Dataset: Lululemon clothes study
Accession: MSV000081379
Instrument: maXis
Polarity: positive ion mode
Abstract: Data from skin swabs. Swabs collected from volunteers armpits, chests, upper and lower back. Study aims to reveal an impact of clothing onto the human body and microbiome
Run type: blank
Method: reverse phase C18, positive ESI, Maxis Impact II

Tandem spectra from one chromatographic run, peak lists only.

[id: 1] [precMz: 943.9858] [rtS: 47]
mass/charge	intensity
315.338	7.0
432.947	7.7
592.439	7.7
647.678	11.2
734.828	2.1
816.180	11.6
832.107	5.6
851.103	8.1
906.598	6.7
943.996	100.0

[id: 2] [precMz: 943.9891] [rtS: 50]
mass/charge	intensity
194.093	2.3
476.723	9.2
484.837	2.3
489.289	6.1
552.487	8.4
708.662	8.0
765.089	7.3
836.479	10.3
846.919	6.1
928.695	4.2
943.989	100.0

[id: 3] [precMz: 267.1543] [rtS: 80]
mass/charge	intensity
115.076	28.4
125.133	14.8
179.142	15.5
186.990	18.1
195.096	16.8
221.153	15.5
248.899	15.5
250.157	13.5
263.054	8.4
265.112	10.3
267.155	100.0

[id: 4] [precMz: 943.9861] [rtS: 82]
mass/charge	intensity
261.116	5.4
451.960	11.2
519.856	10.7
545.952	8.3
656.924	5.9
664.767	4.9
668.716	12.7
673.400	9.3
680.914	6.3
692.840	6.8
693.800	3.9
759.733	16.6
776.128	18.1
776.766	11.7
886.810	5.4
918.273	13.2
940.254	10.7
940.975	9.3
943.995	100.0

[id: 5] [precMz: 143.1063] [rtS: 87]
mass/charge	intensity
84.943	19.2
84.959	53.5
85.063	30.3
106.962	32.3
107.102	14.1
120.025	26.3
120.980	31.3
125.099	100.0
125.990	19.2
126.097	14.1

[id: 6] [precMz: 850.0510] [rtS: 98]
mass/charge	intensity
227.924	10.0
266.996	20.0
317.931	18.2
319.930	18.2
391.910	24.5
408.993	26.4
431.947	25.5
436.963	20.0
438.751	19.1
451.939	13.6
500.025	17.3
583.919	13.6
583.971	15.5
613.598	25.5
647.865	17.3
656.944	10.9
677.977	15.5
762.920	5.5
808.003	100.0
809.006	14.6
818.912	18.2
821.821	8.2
850.061	16.4

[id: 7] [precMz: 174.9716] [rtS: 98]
mass/charge	intensity
106.989	29.1
139.964	25.6
158.972	23.1
174.974	100.0

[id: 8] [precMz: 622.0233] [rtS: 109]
mass/charge	intensity
246.889	39.6
268.896	56.2
269.942	25.0
271.939	68.8
273.992	100.0
293.254	31.2
294.168	56.2
307.944	39.6
311.920	25.0
336.861	33.3
386.809	56.2
415.921	47.9
445.488	54.1
468.812	35.4
472.835	43.7
476.014	56.2
477.989	45.8
492.774	52.1
500.020	45.8
540.003	45.8
542.190	54.1
547.293	68.8
550.966	43.7
559.021	39.6
561.911	87.5
566.490	72.9
588.924	41.7
601.547	79.1

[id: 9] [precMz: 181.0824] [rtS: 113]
mass/charge	intensity
93.070	35.7
97.993	30.0
106.943	32.9
131.977	47.1
141.981	32.9
153.086	28.6
153.126	62.8
157.960	24.3
159.969	100.0
162.007	44.3
163.004	50.0
177.981	44.3
181.082	87.2

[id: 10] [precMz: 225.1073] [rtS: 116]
mass/charge	intensity
109.104	100.0
137.060	67.6
159.973	70.3
160.071	75.7
162.106	56.8
171.011	73.0
184.945	43.2
206.994	24.3
207.017	27.0
208.162	73.0
209.120	54.1
209.146	24.3

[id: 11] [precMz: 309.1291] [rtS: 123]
mass/charge	intensity
99.046	16.9
175.134	18.7
181.127	13.3
230.988	9.6
250.945	10.2
254.869	18.1
267.155	9.0
277.875	12.0
280.131	21.7
288.891	13.9
291.082	12.6
291.167	27.1
291.898	14.5
307.151	12.0
309.130	100.0

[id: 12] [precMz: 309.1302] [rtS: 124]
mass/charge	intensity
135.099	13.6
172.061	11.1
175.039	7.0
181.055	12.6
209.148	14.6
234.967	10.1
242.900	15.6
245.066	11.6
284.934	12.6
291.004	12.1
292.102	8.0
293.086	10.6
309.131	100.0

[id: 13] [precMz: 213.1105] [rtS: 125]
mass/charge	intensity
102.967	100.0
152.946	96.3
172.959	77.8
174.981	63.0
188.920	59.2
195.107	66.6
211.024	37.0

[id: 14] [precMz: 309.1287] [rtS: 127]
mass/charge	intensity
128.895	11.6
165.088	11.1
208.225	2.7
222.122	9.8
235.001	12.0
236.120	8.9
240.915	12.9
249.034	7.6
264.098	8.4
269.249	9.8
279.046	7.1
307.221	9.3
309.130	100.0

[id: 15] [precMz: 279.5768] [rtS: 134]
mass/charge	intensity
109.070	26.1
147.150	11.3
149.087	30.4
169.045	20.0
170.053	22.6
173.029	34.8
185.081	17.4
211.050	24.4
212.900	33.0
221.926	33.9
228.998	35.6
237.091	13.0
241.036	21.7
244.056	33.9
252.060	24.4
252.085	14.8
259.038	23.5
261.873	17.4
262.863	19.1
262.928	15.6
263.054	17.4
268.072	100.0
268.959	22.6
269.066	27.0
271.053	27.0
272.021	18.3
277.070	25.2
277.935	22.6

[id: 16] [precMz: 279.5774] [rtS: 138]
mass/charge	intensity
97.029	15.8
127.041	15.1
128.987	21.1
134.030	25.0
142.005	19.1
153.045	21.1
154.064	16.4
158.999	23.7
169.045	15.8
170.057	16.4
170.103	18.4
177.002	17.1
182.059	16.4
185.080	100.0
187.996	20.4
210.993	21.7
214.064	21.7
223.046	24.3
232.068	24.3
237.038	19.7
241.041	18.4
243.002	17.1
251.027	25.0
259.064	16.4
261.055	23.0
266.047	24.3
268.073	59.2
277.078	20.4

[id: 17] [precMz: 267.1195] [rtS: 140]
mass/charge	intensity
146.998	14.6
157.089	17.1
164.983	20.3
185.083	22.8
202.050	15.4
213.121	21.9
267.120	100.0

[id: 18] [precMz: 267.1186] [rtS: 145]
mass/charge	intensity
137.135	21.4
173.152	11.4
174.002	14.4
182.080	18.4
197.115	7.5
247.086	14.4
249.144	9.9
250.942	9.9
267.119	100.0

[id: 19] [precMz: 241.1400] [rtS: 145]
mass/charge	intensity
83.048	16.3
91.054	17.8
101.098	20.7
113.075	25.2
141.092	16.3
149.126	27.4
151.082	9.6
181.117	25.2
195.906	26.7
201.046	18.5
207.140	17.8
215.018	11.1
218.022	34.8
220.032	20.0
224.145	18.5
225.100	10.4
241.141	100.0

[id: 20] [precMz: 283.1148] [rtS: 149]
mass/charge	intensity
80.953	13.9
99.044	17.0
111.076	12.1
123.043	20.0
138.981	12.1
179.112	18.2
188.116	12.7
201.043	13.9
203.067	20.6
211.068	18.8
217.052	13.9
219.214	14.6
223.097	17.6
225.088	23.0
229.125	12.1
231.146	18.2
236.965	13.3
241.066	21.2
245.879	9.7
263.163	19.4
265.143	43.0
265.180	13.3
266.924	12.7
267.123	13.9
267.178	10.3
269.089	17.0
281.138	14.6
283.116	100.0

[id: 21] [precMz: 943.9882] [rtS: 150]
mass/charge	intensity
163.093	16.0
337.092	6.5
374.450	21.3
418.337	7.7
497.969	8.9
545.878	3.5
545.971	16.0
591.212	9.5
625.066	11.2
636.404	11.8
640.737	10.7
656.827	16.0
678.988	8.3
681.756	15.4
720.313	3.5
726.897	20.1
741.498	13.6
775.518	8.3
795.567	17.7
832.077	9.5
837.100	10.7
927.365	6.5
933.056	9.5
941.005	14.2
943.994	100.0

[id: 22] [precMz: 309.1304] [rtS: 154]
mass/charge	intensity
93.068	16.9
95.081	20.9
118.000	17.4
141.092	17.4
146.957	13.4
173.061	13.4
181.119	15.1
207.028	6.4
219.002	11.6
231.049	12.8
237.109	12.2
241.957	3.5
251.134	16.3
251.235	9.9
265.070	16.9
292.180	18.6
293.189	16.9
307.106	15.7
307.347	8.1
309.130	100.0

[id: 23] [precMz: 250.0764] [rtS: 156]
mass/charge	intensity
97.029	57.6
107.035	45.8
108.054	49.1
115.038	40.7
133.049	100.0
140.998	32.2
153.049	42.4
155.039	72.9
169.962	37.3
173.063	47.5
174.128	39.0
175.052	55.9
179.021	33.9
182.984	54.2
193.053	67.8
201.012	52.5
209.050	61.0
214.927	27.1
217.143	33.9
219.018	52.5
231.018	54.2
232.055	40.7
232.097	40.7
237.029	28.8
239.023	54.2
250.074	57.6

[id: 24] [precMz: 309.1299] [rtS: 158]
mass/charge	intensity
95.046	12.4
97.066	17.6
105.036	11.4
129.132	18.1
139.044	10.9
179.173	10.9
195.137	8.6
223.909	15.2
224.082	8.6
233.097	9.5
239.057	8.1
239.091	11.4
263.735	4.3
264.104	10.9
267.119	9.5
271.148	11.4
273.171	10.0
275.048	11.9
279.098	17.1
281.091	18.1
289.145	11.4
296.022	14.8
301.170	6.7
309.132	100.0

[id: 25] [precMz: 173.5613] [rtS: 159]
mass/charge	intensity
95.056	81.6
99.080	52.6
111.078	68.4
113.100	100.0
113.983	76.3
127.076	73.7
131.001	89.5
138.974	52.6
139.072	71.0
148.052	34.2
153.044	100.0
155.004	44.7
156.977	65.8
157.085	81.6
158.016	44.7
164.023	81.6
167.946	63.1

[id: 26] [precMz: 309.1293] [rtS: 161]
mass/charge	intensity
101.060	13.1
121.030	11.0
165.080	6.9
175.131	11.8
191.072	9.0
192.962	11.8
203.084	18.0
207.094	6.9
213.037	13.9
222.989	13.1
227.118	7.3
228.062	11.0
230.879	11.8
234.116	11.0
237.011	6.1
244.862	7.8
251.077	9.0
264.321	8.6
265.063	10.6
268.991	9.0
270.038	9.8
291.010	6.5
293.137	7.8
293.195	9.4
304.953	7.3
307.119	10.2
307.154	6.5
309.133	100.0

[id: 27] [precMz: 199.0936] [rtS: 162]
mass/charge	intensity
99.006	8.1
137.053	17.0
141.088	9.0
154.952	7.2
176.970	8.1
181.167	15.2
184.120	11.7
186.000	11.2
194.987	9.9
199.095	100.0

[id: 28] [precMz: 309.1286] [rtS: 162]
mass/charge	intensity
98.973	16.3
99.046	14.4
114.969	20.9
119.086	18.3
121.107	29.4
167.010	14.4
179.069	13.7
193.131	16.3
200.048	20.9
202.109	11.1
208.993	15.0
218.074	24.8
219.037	24.2
219.061	17.7
221.046	10.5
223.076	22.9
229.091	15.7
235.086	15.7
253.168	19.0
274.163	11.1
274.995	13.1
281.092	15.7
287.981	13.1
292.102	19.0
293.138	12.4
306.108	17.0
307.151	16.3
309.133	100.0

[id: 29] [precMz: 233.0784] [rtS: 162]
mass/charge	intensity
125.100	31.7
128.012	23.4
132.884	14.4
136.075	16.8
143.108	22.2
170.995	13.8
193.101	15.0
194.071	19.2
210.001	12.0
215.126	19.2
217.073	10.8
217.141	40.7
217.211	13.2
219.011	10.8
222.107	16.8
223.082	24.5
224.139	22.2
233.078	100.0

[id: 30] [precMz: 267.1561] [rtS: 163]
mass/charge	intensity
113.058	7.8
123.026	6.9
142.078	6.5
159.085	16.2
159.985	7.1
170.071	5.6
171.057	7.1
171.122	7.8
172.093	5.4
174.071	6.5
187.044	8.4
187.075	5.8
189.052	6.0
201.061	5.8
208.072	6.5
208.098	6.5
216.079	12.1
219.087	6.0
231.103	5.6
232.055	5.8
237.087	5.6
239.082	6.7
249.111	73.6
249.157	7.1
250.116	20.5
251.111	8.2
262.111	8.2
267.156	100.0

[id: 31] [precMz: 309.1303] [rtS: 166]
mass/charge	intensity
99.050	25.3
101.060	22.5
105.034	16.2
125.015	11.3
158.029	19.7
158.931	21.1
181.048	35.9
183.011	19.0
209.001	16.2
228.025	10.6
230.135	13.4
235.062	12.7
241.994	14.1
253.028	14.8
255.098	16.9
256.015	20.4
265.144	16.9
265.978	13.4
269.913	9.2
274.104	13.4
287.052	22.5
291.153	17.6
291.336	15.5
307.001	10.6
309.130	100.0

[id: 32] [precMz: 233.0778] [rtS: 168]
mass/charge	intensity
128.075	9.9
171.096	19.3
173.087	15.5
178.074	19.9
179.114	17.4
193.054	16.8
209.946	12.4
215.079	13.0
223.022	13.0
226.108	19.9
233.078	100.0

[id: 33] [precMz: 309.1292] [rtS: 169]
mass/charge	intensity
155.066	5.3
163.068	12.0
167.149	12.5
181.045	12.0
185.059	8.2
242.109	10.6
247.164	9.1
248.902	9.6
249.112	6.7
254.878	10.1
263.131	13.5
275.145	13.9
277.126	15.9
289.101	12.5
289.152	13.0
289.778	17.8
290.141	10.1
291.027	8.2
291.095	13.5
291.153	8.7
293.045	12.0
302.146	13.9
305.106	18.3
307.162	6.2
309.130	100.0

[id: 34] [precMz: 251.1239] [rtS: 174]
mass/charge	intensity
108.058	14.4
163.116	13.8
191.058	13.3
202.919	13.3
204.998	13.8
221.087	8.8
222.080	13.8
232.926	18.8
234.958	10.5
235.135	16.6
245.879	13.3
251.124	100.0

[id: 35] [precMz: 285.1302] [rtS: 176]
mass/charge	intensity
99.045	15.3
113.056	13.8
119.084	10.3
134.048	12.8
140.108	17.7
153.086	13.3
174.894	18.2
187.066	16.3
189.120	8.9
199.097	14.3
219.020	10.8
225.136	4.9
231.173	11.3
241.072	7.4
244.962	9.4
266.073	16.7
266.225	10.3
267.198	11.8
277.043	14.3
285.132	100.0

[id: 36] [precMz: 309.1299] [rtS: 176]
mass/charge	intensity
155.057	4.7
181.049	14.8
183.054	14.8
193.079	18.0
198.990	18.0
200.973	31.2
211.077	21.9
221.915	13.3
223.044	25.0
228.929	18.8
249.119	15.6
260.907	25.0
266.983	13.3
281.085	13.3
289.020	31.2
293.134	15.6
307.118	23.4
307.151	18.0
307.193	15.6
309.131	100.0

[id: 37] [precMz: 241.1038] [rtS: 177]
mass/charge	intensity
133.068	21.6
163.116	29.6
165.091	19.2
181.114	30.4
195.135	8.0
208.912	15.2
208.935	16.0
223.118	18.4
223.141	18.4
238.903	17.6
241.106	100.0

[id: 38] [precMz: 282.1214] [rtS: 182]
mass/charge	intensity
113.045	76.0
113.059	58.0
122.067	70.0
125.101	56.0
163.007	58.0
163.962	78.0
165.091	100.0
173.097	76.0
177.010	50.0
189.098	58.0
190.113	48.0
207.051	52.0
223.129	64.0
226.108	74.0
227.058	50.0
227.125	74.0
228.129	56.0
236.104	74.0
237.222	62.0
245.037	50.0
245.072	52.0
245.142	96.0
246.146	54.0
247.124	48.0
247.149	60.0
263.087	70.0
264.143	54.0
282.123	64.0

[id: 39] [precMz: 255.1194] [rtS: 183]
mass/charge	intensity
113.026	21.0
115.074	17.6
147.078	11.4
157.097	13.6
161.050	5.1
194.093	17.6
195.099	9.1
209.111	14.2
220.218	14.2
237.148	18.8
239.171	21.0
253.133	12.5
255.117	100.0

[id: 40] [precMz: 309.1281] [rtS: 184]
mass/charge	intensity
107.079	27.4
113.062	42.5
127.081	39.7
135.120	39.7
140.075	35.6
152.985	41.1
169.086	20.6
193.082	23.3
193.143	20.6
199.077	56.2
229.997	39.7
237.084	31.5
245.102	27.4
246.103	49.3
257.077	48.0
257.103	41.1
263.104	30.1
286.095	17.8
289.064	41.1
293.073	35.6
300.055	19.2
305.085	32.9
307.149	100.0
307.225	43.9

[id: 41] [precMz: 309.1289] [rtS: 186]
mass/charge	intensity
85.031	11.6
117.082	9.8
123.037	10.5
145.051	11.2
163.111	9.8
203.115	11.6
207.057	10.1
225.094	8.7
227.061	9.8
228.059	9.1
232.055	10.9
244.109	11.2
245.041	12.0
245.065	10.9
260.135	10.1
262.098	9.4
265.118	11.6
266.989	15.2
277.056	10.1
282.067	9.1
287.120	9.8
291.072	9.1
295.091	10.9
298.987	9.4
307.109	8.7
307.157	16.7
307.232	9.1
309.131	100.0

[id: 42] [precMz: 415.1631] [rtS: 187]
mass/charge	intensity
135.048	15.1
143.108	11.8
165.022	12.6
166.021	11.8
167.113	11.8
171.104	13.4
173.137	10.9
175.158	12.6
197.056	10.5
197.084	11.3
209.046	32.8
225.113	12.6
227.060	43.7
228.060	20.2
245.068	69.3
246.066	11.3
254.103	13.0
263.045	14.3
263.078	100.0
264.081	13.0
267.025	10.9
281.091	10.9
308.122	12.6
319.122	10.9
322.933	11.3
342.204	10.9
413.123	18.1
415.161	89.1

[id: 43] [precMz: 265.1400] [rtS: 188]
mass/charge	intensity
109.066	78.1
167.105	78.1
183.100	84.4
185.118	56.2
217.079	75.0
218.092	71.9
223.064	68.8
227.058	65.6
228.059	50.0
233.115	65.6
244.121	100.0
249.147	78.1
263.079	62.5

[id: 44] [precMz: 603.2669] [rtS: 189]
mass/charge	intensity
137.107	26.0
141.092	24.0
166.095	29.0
168.083	25.0
185.040	25.0
205.081	26.0
212.163	26.0
214.061	24.0
227.055	41.0
233.072	25.0
245.067	23.0
259.064	43.0
277.106	26.0
310.097	32.0
314.973	33.0
321.164	23.0
325.213	40.0
347.110	25.0
376.097	30.0
395.211	29.0
415.167	100.0
422.199	30.0
425.128	29.0
477.145	26.0
493.592	33.0
539.536	34.0
585.522	26.0
603.260	45.0

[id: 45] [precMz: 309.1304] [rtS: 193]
mass/charge	intensity
98.069	24.6
158.962	10.9
161.100	14.5
162.976	15.2
166.951	8.0
173.029	19.6
174.115	18.1
195.099	18.8
208.012	4.3
215.123	17.4
253.136	18.8
253.171	15.2
260.087	23.2
261.074	21.7
262.144	12.3
263.105	15.9
279.158	18.8
289.108	11.6
291.078	16.7
291.102	22.5
291.157	10.9
307.157	25.4
309.130	100.0

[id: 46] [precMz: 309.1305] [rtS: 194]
mass/charge	intensity
111.116	6.9
125.062	15.7
133.104	17.2
173.134	6.9
176.118	13.2
181.056	10.3
183.100	10.8
184.123	10.8
217.155	10.3
223.005	10.3
243.099	10.3
255.041	7.8
264.101	15.2
273.155	11.3
276.874	9.3
281.145	8.3
289.142	10.3
290.892	16.2
291.963	15.7
292.085	10.8
293.175	10.8
294.216	14.7
307.145	11.3
309.133	100.0

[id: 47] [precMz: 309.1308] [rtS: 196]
mass/charge	intensity
115.111	12.3
117.093	17.2
158.994	12.3
163.078	15.3
163.106	14.8
178.003	8.9
189.063	3.0
209.128	4.9
209.148	7.9
211.100	7.4
211.213	13.8
245.043	12.8
253.073	11.8
261.177	14.8
263.080	11.8
280.942	10.8
285.099	12.8
287.093	14.8
291.163	13.8
291.193	12.8
293.077	6.9
293.216	8.4
299.035	15.3
307.151	11.3
309.129	100.0

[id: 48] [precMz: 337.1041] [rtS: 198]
mass/charge	intensity
162.184	7.1
221.088	15.0
233.078	18.9
251.122	10.2
256.886	25.2
258.017	28.3
258.081	28.3
259.105	4.7
266.915	10.2
267.095	31.5
267.165	15.7
267.787	4.7
280.164	15.7
289.138	15.7
295.054	18.1
310.069	16.5
315.964	7.1
316.945	11.8
317.030	26.0
335.182	38.6
335.215	13.4
335.390	18.9
337.101	100.0

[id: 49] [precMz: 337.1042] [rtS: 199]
mass/charge	intensity
105.030	5.4
137.060	12.5
152.038	14.1
173.152	15.2
191.114	15.2
209.128	19.6
219.022	10.3
225.019	10.9
231.121	10.9
241.075	25.0
247.083	7.1
249.097	9.2
253.133	10.3
279.098	12.0
279.188	12.5
289.104	11.4
301.188	10.3
303.161	14.1
304.105	19.6
318.663	12.5
319.111	17.9
320.999	9.8
335.138	6.5
335.180	17.9
337.106	100.0

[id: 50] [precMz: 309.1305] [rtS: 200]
mass/charge	intensity
147.116	17.8
151.038	11.7
181.084	22.2
190.990	9.4
194.057	10.6
197.126	14.4
202.106	12.2
212.984	11.7
215.021	14.4
221.040	18.9
229.073	16.7
231.170	14.4
245.118	15.0
247.081	13.9
253.301	8.3
256.078	16.1
276.089	21.7
280.037	17.8
283.025	11.1
286.068	18.9
286.988	11.7
287.076	12.8
290.104	9.4
291.197	13.9
292.163	16.7
307.152	12.2
307.193	18.9
309.132	100.0

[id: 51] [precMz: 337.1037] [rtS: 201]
mass/charge	intensity
151.038	10.5
164.064	18.5
181.047	10.9
182.077	8.0
217.105	7.1
252.047	12.6
255.034	10.9
257.045	5.9
275.077	10.5
279.261	2.5
291.000	5.9
299.055	6.7
302.894	7.6
313.109	7.1
313.705	5.0
315.121	5.5
317.072	10.1
318.087	14.7
320.896	13.4
321.188	7.6
335.182	7.6
335.231	13.4
337.103	100.0
